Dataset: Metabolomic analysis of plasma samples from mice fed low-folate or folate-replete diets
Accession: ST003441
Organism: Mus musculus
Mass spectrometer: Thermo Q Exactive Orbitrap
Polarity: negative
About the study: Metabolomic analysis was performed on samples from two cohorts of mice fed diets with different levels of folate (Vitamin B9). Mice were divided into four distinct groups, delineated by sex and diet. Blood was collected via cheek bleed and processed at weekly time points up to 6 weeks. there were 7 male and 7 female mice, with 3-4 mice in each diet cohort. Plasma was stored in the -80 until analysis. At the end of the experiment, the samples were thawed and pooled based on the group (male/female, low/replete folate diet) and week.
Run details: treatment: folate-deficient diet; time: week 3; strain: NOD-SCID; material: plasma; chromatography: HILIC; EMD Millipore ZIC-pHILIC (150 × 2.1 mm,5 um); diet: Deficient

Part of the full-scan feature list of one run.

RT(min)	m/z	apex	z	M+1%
7.34	165.077	9.0e4	-	-
7.34	162.961	8.8e4	-	-
7.34	304.068	7.5e4	-	-
7.36	282.085	4.6e5	1	11
7.36	253.117	5.9e4	-	-
7.36	241.958	4.5e4	-	-
7.38	181.037	1.5e5	-	-
7.38	218.068	4.3e4	-	-
7.40	305.030	1.1e5	-	-
7.42	167.058	2.3e5	-	-
7.42	79.957	5.8e4	-	-
7.44	326.962	3.6e5	1	10
7.44	404.939	2.6e5	1	19
7.44	300.040	2.4e5	-	-
7.44	187.098	2.0e5	1	13
7.44	345.024	9.7e4	-	-
7.44	174.978	8.9e4	-	-
7.44	325.145	8.0e4	-	-
7.44	364.085	7.6e4	-	-
7.44	156.067	5.0e4	-	-
7.46	251.102	2.6e5	1	12
7.46	310.130	8.1e4	-	-
7.46	134.973	6.7e4	-	-
7.46	154.049	4.8e4	-	-
7.46	467.142	4.2e4	-	-
7.46	238.031	3.9e4	-	-
7.48	257.116	8.2e4	-	-
7.48	294.036	6.1e4	-	-
7.48	276.109	5.9e4	-	-
7.50	288.022	2.4e5	-	-
7.50	260.013	7.3e4	-	-
7.50	215.104	6.2e4	-	-
7.50	119.067	6.1e4	-	-
7.50	220.937	6.0e4	-	-
7.50	298.094	5.8e4	-	-
7.50	411.091	5.4e4	-	-
7.50	132.067	4.3e4	-	-
7.50	303.101	4.3e4	-	-
7.50	254.016	3.9e4	-	-
7.50	300.073	3.9e4	-	-
7.52	223.799	1.5e5	-	-
7.52	227.093	5.9e4	-	-
7.56	317.113	6.3e4	-	-
7.56	215.141	4.7e4	-	-
7.58	402.135	1.5e5	1	18
7.58	869.619	1.2e5	-	-
7.58	361.075	4.7e4	-	-
7.60	710.154	4.8e4	-	-
7.60	215.024	3.9e4	-	-
7.62	966.578	3.7e5	-	-
7.62	249.008	2.5e5	-	-
7.62	151.062	2.4e5	-	-
7.62	242.042	2.3e5	1	12
7.62	308.014	8.4e4	-	-
7.62	258.015	7.1e4	-	-
7.62	413.137	6.4e4	-	-
7.62	391.093	5.0e4	-	-
7.64	870.120	1.3e5	-	-
7.64	869.519	1.1e5	-	-
7.64	369.111	7.7e4	-	-
7.64	111.020	6.8e4	-	-
7.64	870.319	6.5e4	-	-
7.64	427.087	6.0e4	-	-
7.64	461.978	4.6e4	-	-
7.66	869.719	1.6e5	-	-
7.66	180.075	1.0e5	-	-
7.66	333.013	9.2e4	-	-
7.66	421.080	8.5e4	-	-
7.66	74.991	6.3e4	-	-
7.66	159.030	5.6e4	-	-
7.66	967.244	5.6e4	-	-
7.66	180.055	4.6e4	-	-
7.66	164.044	4.0e4	-	-
7.68	405.105	2.8e5	-	-
7.68	966.801	2.3e5	-	-
7.68	409.125	1.8e5	-	-
7.68	432.010	1.7e5	-	-
7.68	869.819	1.5e5	-	-
7.68	414.000	1.2e5	1	22
7.68	596.208	1.1e5	1	30
7.68	310.903	1.0e5	-	-
7.68	233.925	7.3e4	-	-
7.68	604.239	7.2e4	-	-
7.70	287.125	3.1e5	1	14
7.70	399.098	2.9e5	1	24
7.70	966.355	2.3e5	3	122
7.70	869.919	2.2e5	-	-
7.70	292.892	1.6e5	-	-
7.70	269.115	1.6e5	1	17
7.70	119.050	1.5e5	-	-
7.70	586.181	1.5e5	1	30
7.70	415.133	1.3e5	-	-
7.70	181.064	9.2e4	-	-
7.70	236.106	6.7e4	-	-
7.70	967.133	6.6e4	-	-
7.70	361.141	6.1e4	-	-
7.70	384.000	5.6e4	-	-
7.70	227.104	4.6e4	-	-
7.70	799.265	4.1e4	-	-
7.70	192.099	4.0e4	-	-
7.70	573.107	4.0e4	-	-
7.72	189.091	3.9e5	-	-
7.72	163.041	3.2e5	-	-
7.72	142.999	1.4e5	-	-
7.72	218.023	1.3e5	-	-
7.72	140.072	1.2e5	-	-
7.72	362.019	9.3e4	-	-
7.72	172.071	7.2e4	-	-
7.72	269.000	6.6e4	-	-
7.72	336.022	5.9e4	-	-
7.72	364.949	5.0e4	-	-
7.72	521.944	4.1e4	-	-
7.73	212.076	3.1e5	-	-
7.73	401.183	2.9e5	-	-
7.73	208.994	2.2e5	-	-
7.73	966.912	2.0e5	-	-
7.73	217.120	1.6e5	-	-
7.73	795.242	1.6e5	1	53
7.73	403.178	1.5e5	-	-
7.73	594.212	1.4e5	1	34
7.73	342.044	1.2e5	-	-
7.73	271.094	1.1e5	-	-
7.73	870.220	8.1e4	-	-
7.73	392.147	7.3e4	-	-
7.73	285.975	6.3e4	-	-
7.73	354.084	6.3e4	-	-
7.73	363.056	5.3e4	-	-
7.73	406.109	5.0e4	-	-
7.73	370.870	4.7e4	-	-
7.73	805.269	4.3e4	-	-
7.73	386.183	4.3e4	-	-
7.75	967.023	1.7e5	-	-
7.75	870.020	1.2e5	-	-
7.75	304.982	8.0e4	-	-
7.75	215.093	7.2e4	-	-
7.75	966.133	7.2e4	-	-
7.75	371.135	6.1e4	-	-
7.75	342.168	5.7e4	-	-
7.75	253.020	5.7e4	-	-
7.75	442.037	5.6e4	-	-
7.75	207.997	5.4e4	-	-
7.75	401.158	5.1e4	-	-
7.75	431.107	4.7e4	-	-
7.77	286.971	2.0e5	-	-
7.77	119.035	1.7e5	-	-
7.77	252.069	6.1e4	-	-
7.77	302.137	5.1e4	-	-
7.77	152.036	4.7e4	-	-
7.77	330.997	4.6e4	-	-
7.77	180.133	4.1e4	-	-
7.79	966.467	2.7e5	-	-
7.79	155.002	7.1e4	-	-
7.79	381.204	5.2e4	-	-
7.79	302.056	5.2e4	-	-
7.79	242.104	4.0e4	-	-
7.81	324.073	2.2e5	1	25
7.81	360.124	1.7e5	-	-
7.81	440.873	4.1e4	-	-
7.83	90.972	5.8e4	-	-
7.83	217.109	5.7e4	-	-
7.83	243.088	5.0e4	-	-
7.83	88.041	4.6e4	-	-
7.85	968.357	4.7e4	-	-
7.87	341.173	2.0e5	1	15
7.87	966.244	1.3e5	-	-
7.89	289.105	1.7e5	-	-
7.89	351.200	7.1e4	-	-
7.89	363.155	5.7e4	-	-
7.89	326.063	4.8e4	-	-
7.89	968.247	4.7e4	-	-
7.91	159.078	7.5e4	-	-
7.91	246.099	6.0e4	-	-
7.91	304.081	4.8e4	-	-
7.93	216.088	1.2e5	-	-
7.93	111.009	1.1e5	-	-
7.93	870.220	7.0e4	-	-
7.93	141.017	6.5e4	-	-
7.95	101.025	4.8e5	1	4
7.95	222.099	2.7e5	1	12
7.95	283.069	6.2e4	-	-
7.95	225.039	5.1e4	-	-
7.95	245.044	4.7e4	-	-
7.95	282.066	4.2e4	-	-
7.95	83.014	3.9e4	-	-
7.97	158.119	9.9e4	-	-
7.97	290.069	6.6e4	-	-
7.97	160.098	5.4e4	-	-
7.97	327.161	4.8e4	-	-
7.97	99.045	4.7e4	-	-
7.97	246.982	4.7e4	-	-
7.97	244.119	4.3e4	-	-
7.97	236.060	4.2e4	-	-
8.01	360.131	1.4e5	1	19
8.03	293.069	5.9e4	-	-
8.03	132.067	5.0e4	-	-
8.03	225.089	4.9e4	-	-
8.03	224.057	4.2e4	-	-
8.05	242.115	2.1e5	1	12
8.05	299.069	7.7e4	-	-
8.05	370.158	6.5e4	-	-
